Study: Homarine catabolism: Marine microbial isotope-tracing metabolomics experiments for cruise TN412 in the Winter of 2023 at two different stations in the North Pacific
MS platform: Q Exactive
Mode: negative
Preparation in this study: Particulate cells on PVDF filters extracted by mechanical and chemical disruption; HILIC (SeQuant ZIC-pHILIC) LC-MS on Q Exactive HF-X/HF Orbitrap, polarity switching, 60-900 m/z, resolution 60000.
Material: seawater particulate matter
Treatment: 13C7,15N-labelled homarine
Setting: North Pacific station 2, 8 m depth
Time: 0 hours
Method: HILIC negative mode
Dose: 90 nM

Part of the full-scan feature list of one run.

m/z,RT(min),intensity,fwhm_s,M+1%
94.004,3.56,4.1e4,8,-
94.040,3.58,8.0e4,15,-
137.071,3.58,5.9e4,15,-
137.046,3.58,5.2e4,24,-
211.074,3.58,4.2e4,24,-
61.027,3.62,7.5e4,10,-
93.028,3.62,4.3e4,14,-
61.017,3.64,2.5e5,9,-
202.073,3.64,1.0e5,19,-
110.024,3.64,4.6e4,11,-
187.073,3.64,4.2e4,14,-
205.073,3.64,4.0e4,11,-
122.035,3.65,3.8e5,19,-
140.965,3.65,1.7e5,4,-
180.958,3.65,1.5e5,5,-
213.074,3.65,1.3e5,7,-
119.024,3.65,1.2e5,17,-
84.019,3.65,1.1e5,18,-
151.062,3.65,1.0e5,11,-
148.062,3.65,9.7e4,19,-
166.061,3.65,9.5e4,11,-
109.051,3.65,9.1e4,15,-
204.089,3.65,8.9e4,11,-
179.057,3.65,8.5e4,7,-
201.078,3.65,8.5e4,35,-
213.089,3.65,8.4e4,14,-
140.046,3.65,8.4e4,6,-
196.910,3.65,7.2e4,12,-
139.050,3.65,7.1e4,9,-
203.093,3.65,7.0e4,28,-
193.073,3.65,7.0e4,12,-
201.089,3.65,6.7e4,15,-
120.019,3.65,6.6e4,19,-
243.100,3.65,6.0e4,14,-
151.050,3.65,6.0e4,11,-
110.071,3.65,5.8e4,12,-
218.105,3.65,5.7e4,6,-
146.046,3.65,5.4e4,11,-
147.056,3.65,5.2e4,13,-
159.031,3.65,5.0e4,9,-
232.084,3.65,5.0e4,7,-
72.992,3.65,4.7e4,15,-
119.048,3.65,4.5e4,45,-
178.062,3.65,4.5e4,18,-
215.105,3.65,4.4e4,7,-
176.093,3.65,4.4e4,10,-
179.093,3.65,4.3e4,6,-
96.044,3.65,4.3e4,14,-
112.051,3.65,4.2e4,14,-
164.065,3.65,4.1e4,7,-
108.032,3.65,4.0e4,17,-
134.054,3.65,4.0e4,9,-
178.073,3.65,4.0e4,6,-
311.169,3.65,4.0e4,19,-
143.035,3.67,5.3e4,14,-
171.138,3.67,4.0e4,78,-
90.009,3.68,2.7e5,19,-
210.078,3.68,9.6e4,18,-
142.040,3.68,9.0e4,10,-
133.991,3.68,6.9e4,14,-
300.980,3.68,6.1e4,18,-
149.082,3.68,6.1e4,38,-
172.070,3.68,5.7e4,18,-
176.057,3.68,4.9e4,12,-
189.089,3.68,4.8e4,15,-
125.071,3.68,4.5e4,13,-
97.003,3.68,4.0e4,15,-
146.071,3.70,1.7e5,44,-
115.029,3.70,6.2e4,19,-
242.105,3.70,4.6e4,11,-
96.056,3.73,2.1e5,12,-
149.046,3.73,1.6e5,43,-
119.060,3.73,1.4e5,12,-
135.030,3.73,7.3e4,16,-
473.283,3.73,6.4e4,72,-
230.105,3.75,5.5e4,23,-
221.154,3.79,5.3e4,10,-
211.912,3.81,6.4e4,9,-
61.017,3.82,3.1e5,12,-
129.055,3.82,4.6e4,69,-
134.046,3.87,6.0e4,31,-
61.001,3.88,2.2e5,11,-
116.927,3.93,1.1e5,102,-
61.036,3.95,5.4e4,30,-
187.073,3.95,4.8e4,10,-
105.045,3.96,4.0e5,9,-
188.057,3.96,4.2e4,17,-
136.990,3.98,5.8e4,10,-
61.001,4.01,3.6e5,44,-
93.045,4.02,1.2e5,31,-
471.944,4.02,4.7e4,6,-
174.067,4.02,4.6e4,17,-
137.035,4.05,2.0e5,34,-
221.155,4.07,3.9e4,31,-
61.001,4.12,2.6e5,6,-
61.004,4.12,5.1e4,9,-
150.030,4.12,3.9e4,11,-
214.081,4.16,1.2e5,53,-
238.128,4.18,4.5e4,19,-
61.027,4.19,6.6e4,44,-
272.019,4.19,4.6e4,18,-
72.992,4.19,4.1e4,13,-
145.983,4.24,4.2e4,61,-
61.017,4.25,2.4e5,12,-
377.983,4.25,5.5e4,38,-
85.040,4.25,4.7e4,29,-
211.912,4.27,4.4e4,12,-
122.035,4.30,2.8e5,17,-
148.062,4.30,9.9e4,6,-
117.020,4.30,6.1e4,15,-
211.073,4.30,5.5e4,11,-
96.044,4.30,5.1e4,17,-
179.057,4.30,4.4e4,54,-
191.057,4.30,4.4e4,19,-
242.105,4.30,4.3e4,7,-
61.005,4.30,4.0e4,19,-
80.916,4.32,5.3e4,10,-
146.024,4.32,4.3e4,38,-
76.003,4.33,6.5e4,7,-
146.054,4.33,4.8e4,14,-
82.029,4.35,3.7e5,17,-
85.028,4.36,1.5e5,128,-
243.100,4.36,4.4e4,14,-
61.017,4.38,3.0e5,14,-
213.089,4.41,8.1e4,5,-
230.105,4.41,5.1e4,18,-
110.975,4.44,1.4e5,15,-
238.128,4.44,4.1e4,28,-
125.035,4.48,1.7e5,7,-
114.019,4.48,1.4e5,6,-
96.008,4.48,9.7e4,7,-
94.004,4.48,7.1e4,7,-
99.055,4.48,5.8e4,9,-
110.024,4.48,5.6e4,18,-
115.050,4.48,5.2e4,62,-
119.035,4.48,4.8e4,22,-
115.014,4.48,4.6e4,6,-
229.084,4.48,4.1e4,18,-
237.089,4.52,4.1e4,20,-
84.950,4.55,1.6e5,11,-
82.953,4.56,3.9e5,11,-
170.996,4.58,5.9e4,96,-
122.024,4.59,1.0e5,35,-
92.032,4.59,8.0e4,39,-
149.082,4.59,4.3e4,25,-
84.044,4.61,1.0e5,31,-
121.059,4.67,5.2e4,29,-
135.944,4.68,1.7e5,6,-
122.035,4.70,2.6e5,18,-
160.051,4.70,1.2e5,12,-
213.089,4.70,8.8e4,7,-
227.105,4.70,4.5e4,26,-
103.029,4.70,4.1e4,12,-
61.017,4.72,2.8e5,11,-
155.001,4.73,1.0e5,16,-
61.027,4.73,7.0e4,14,-
471.944,4.75,4.8e4,21,-
72.008,4.76,4.9e4,47,-
224.094,4.78,4.2e4,8,-
123.055,4.79,4.1e5,31,-
118.040,4.79,3.9e5,52,-
111.055,4.79,3.7e5,20,-
150.066,4.79,3.7e5,29,-
163.062,4.79,3.6e5,19,8
147.067,4.79,3.6e5,29,10
65.997,4.79,3.5e5,8,-
124.051,4.79,3.3e5,29,-
95.024,4.79,3.2e5,14,-
159.067,4.79,3.1e5,20,-
107.024,4.79,2.8e5,15,-
90.009,4.79,2.5e5,13,-
138.066,4.79,2.5e5,17,-
175.062,4.79,2.4e5,8,-
162.067,4.79,2.4e5,6,-
108.019,4.79,2.2e5,6,-
108.056,4.79,2.1e5,15,-
135.067,4.79,2.0e5,18,-
144.056,4.79,2.0e5,14,-
111.019,4.79,1.9e5,7,-
67.029,4.79,1.9e5,11,-
93.008,4.79,1.8e5,20,-
97.040,4.79,1.7e5,19,-
99.019,4.79,1.7e5,13,-
189.078,4.79,1.7e5,41,-
69.008,4.79,1.6e5,6,-
172.062,4.79,1.6e5,26,-
121.040,4.79,1.6e5,7,-
149.046,4.79,1.5e5,18,-
161.082,4.79,1.5e5,8,-
161.046,4.79,1.2e5,8,-
98.035,4.79,1.2e5,5,-
74.024,4.79,1.2e5,11,-
84.019,4.79,1.1e5,7,-
200.094,4.79,1.1e5,13,-
135.055,4.79,1.1e5,18,-
84.008,4.79,1.1e5,29,-
137.035,4.79,1.0e5,13,-
119.024,4.79,1.0e5,9,-
87.008,4.79,1.0e5,27,-
113.035,4.79,9.7e4,4,-
146.035,4.79,9.7e4,6,-
152.046,4.79,9.6e4,6,-
151.062,4.79,9.5e4,5,-
165.077,4.79,9.3e4,19,-
173.046,4.79,9.2e4,12,-
104.024,4.79,9.2e4,19,-
140.046,4.79,8.8e4,8,-
158.046,4.79,8.7e4,18,-
96.008,4.79,8.5e4,9,-
156.056,4.79,8.3e4,9,-
137.046,4.79,8.0e4,5,-
135.030,4.79,7.9e4,7,-
127.050,4.79,7.9e4,17,-
213.089,4.79,7.5e4,6,-
94.004,4.79,7.5e4,7,-
228.089,4.79,7.3e4,9,-
191.093,4.79,7.2e4,19,-
142.040,4.79,7.1e4,6,-
191.057,4.79,6.9e4,6,-
119.035,4.79,6.9e4,9,-
134.059,4.79,6.8e4,18,-
112.051,4.79,6.7e4,18,-
85.040,4.79,6.6e4,16,-
138.030,4.79,6.6e4,21,-
188.057,4.79,6.5e4,10,-
205.073,4.79,6.2e4,6,-
164.046,4.79,6.2e4,12,-
204.089,4.79,6.0e4,11,-
147.030,4.79,5.8e4,17,-
187.073,4.79,5.7e4,46,-
199.073,4.79,5.3e4,53,-
150.030,4.79,5.2e4,26,-
172.957,4.79,5.2e4,21,-
159.030,4.79,5.2e4,19,-
149.082,4.79,4.8e4,37,-
147.056,4.79,4.7e4,24,-
243.100,4.79,4.7e4,8,-
176.093,4.79,4.7e4,11,-
311.169,4.79,4.2e4,7,-
269.116,4.79,4.1e4,6,-
134.071,4.81,1.6e5,29,-
76.987,4.81,1.4e5,16,-
100.039,4.81,9.2e4,20,-
139.050,4.81,7.0e4,6,-
151.051,4.81,4.4e4,15,-
221.155,4.81,4.2e4,19,-
176.057,4.81,4.1e4,28,-
229.084,4.81,4.0e4,15,-
214.081,4.82,1.0e5,24,-
61.027,4.82,6.0e4,16,-
103.039,4.88,1.1e5,34,-
146.024,4.88,4.7e4,41,-
61.017,4.90,4.0e5,11,-
214.109,4.90,4.0e4,8,-
160.062,4.93,9.5e4,8,-
107.037,4.93,8.6e4,53,-
123.067,4.94,9.6e4,25,-
76.003,4.94,6.4e4,22,-
145.983,4.94,4.5e4,36,-
131.043,4.94,4.2e4,39,-
293.176,4.96,5.9e4,48,-
61.027,4.96,5.5e4,6,-
300.979,4.96,5.1e4,23,-
171.138,4.96,4.1e4,20,-
146.071,4.98,2.0e5,64,-
158.072,4.98,8.5e4,8,-
117.020,4.98,6.5e4,37,-
201.089,4.98,4.9e4,56,-
230.105,4.98,4.7e4,9,-
119.048,4.98,4.4e4,27,-
130.040,4.99,4.4e5,43,-
171.067,4.99,3.1e5,21,-
157.051,4.99,2.9e5,11,9
186.078,4.99,2.4e5,29,-
96.056,4.99,2.1e5,32,-
177.078,4.99,1.8e5,12,-
173.083,4.99,1.7e5,12,-
89.013,4.99,1.6e5,22,-
198.078,4.99,1.4e5,9,-
116.024,4.99,1.3e5,25,-
190.073,4.99,1.1e5,10,-
185.083,4.99,9.9e4,6,-
213.089,4.99,9.7e4,6,-
216.089,4.99,9.6e4,10,-
174.078,4.99,8.6e4,25,-
184.062,4.99,8.2e4,5,-
164.082,4.99,7.9e4,22,-
210.078,4.99,7.6e4,11,-
169.051,4.99,6.5e4,7,-
176.082,4.99,5.5e4,27,-
146.054,4.99,5.5e4,51,-
143.035,4.99,5.1e4,38,-
180.958,4.99,4.7e4,10,-
200.057,4.99,4.4e4,25,-
122.054,4.99,4.0e4,22,-
133.040,5.01,1.3e5,9,-
203.093,5.01,6.7e4,46,-
110.071,5.01,3.9e4,6,-
152.038,5.02,6.2e4,15,-
95.975,5.05,4.0e4,21,-
115.039,5.08,9.9e4,29,-
83.035,5.08,7.1e4,8,-
61.036,5.08,6.8e4,42,-
61.027,5.08,5.6e4,25,-
288.072,5.10,5.9e4,9,-
337.906,5.10,4.2e4,25,-
61.004,5.12,6.7e4,16,-
76.969,5.13,4.0e5,109,-
266.090,5.13,6.7e4,21,-
311.169,5.13,4.5e4,23,-
164.046,5.15,5.9e4,10,-
72.992,5.15,4.8e4,19,-
155.036,5.16,5.9e4,9,-
214.081,5.18,1.2e5,20,-
61.017,5.19,2.4e5,8,-
174.067,5.21,7.1e4,52,-
237.089,5.21,5.8e4,29,-
61.115,5.22,1.7e5,45,-
199.170,5.22,4.2e4,98,-
235.121,5.27,1.0e5,133,-
74.990,5.27,8.4e4,13,-
187.073,5.27,5.9e4,6,-
243.100,5.27,5.1e4,24,-
212.132,5.27,4.0e4,63,-
93.000,5.29,2.8e5,15,-
138.066,5.29,2.3e5,14,-
97.040,5.29,1.4e5,15,-
116.024,5.29,1.3e5,21,-
119.060,5.29,1.3e5,11,-
201.078,5.29,7.2e4,11,-
196.062,5.29,5.8e4,27,-
230.105,5.29,5.1e4,19,-
146.046,5.29,4.7e4,18,-
255.100,5.29,4.6e4,18,-
218.105,5.29,4.6e4,20,-
159.030,5.29,4.1e4,19,-
176.093,5.29,4.0e4,8,-
188.094,5.30,7.4e4,12,-
107.043,5.32,4.2e5,10,-
225.089,5.32,9.2e4,13,-
76.003,5.32,5.5e4,16,-
121.059,5.32,4.7e4,15,-
135.944,5.35,2.2e5,150,-
211.073,5.35,4.4e4,20,-
211.912,5.38,4.2e4,22,-
157.011,5.38,4.1e4,7,-
214.081,5.39,1.4e5,66,-
210.059,5.39,1.1e5,14,-
112.998,5.39,5.4e4,13,-
84.019,5.41,8.8e4,18,-
95.060,5.41,7.5e4,6,-
123.019,5.41,5.9e4,14,-
72.008,5.41,5.4e4,54,-
125.071,5.41,5.3e4,12,-
93.019,5.41,5.2e4,7,-
187.073,5.41,5.0e4,6,-
377.983,5.41,4.7e4,22,-
311.169,5.42,4.1e4,6,-
100.003,5.44,4.6e4,19,-
61.001,5.46,3.9e5,46,-
207.066,5.46,6.6e4,30,-
172.957,5.47,5.2e4,32,-
440.861,5.47,4.9e4,37,-
129.055,5.47,4.1e4,9,-
61.115,5.49,1.7e5,10,-
119.024,5.50,8.5e4,7,-
61.036,5.50,8.1e4,30,-
68.024,5.50,6.1e4,19,-
188.905,5.50,5.2e4,11,-
283.637,5.50,4.0e4,167,-
87.044,5.58,2.3e5,55,-
129.091,5.59,4.8e4,195,-
211.882,5.64,5.7e4,10,-
211.912,5.65,6.1e4,22,-
212.235,5.65,5.1e4,17,-
61.037,5.69,4.6e4,28,-
115.075,5.70,1.5e5,117,-
61.978,5.72,6.4e4,17,-
273.917,5.72,5.2e4,20,-
212.017,5.72,4.7e4,42,-
146.024,5.72,4.1e4,6,-
61.961,5.73,7.6e4,16,-
207.945,5.73,5.5e4,17,-
62.984,5.75,1.2e5,15,-
209.949,5.76,2.4e5,6,-
63.991,5.78,2.2e5,15,-
171.138,5.78,4.3e4,65,-
292.923,5.78,4.1e4,7,-
337.907,5.79,6.2e4,34,-
61.001,5.81,4.2e5,32,-
117.020,5.82,6.6e4,4,-
313.910,5.82,5.2e4,21,-
188.057,5.82,4.0e4,8,-
211.073,5.84,4.5e4,13,-
129.018,5.85,4.0e4,12,-
61.027,5.87,7.2e4,20,-
61.017,5.90,3.7e5,8,-
213.074,5.90,1.5e5,7,-
212.235,5.90,4.4e4,6,-
283.265,5.92,3.9e5,403,-
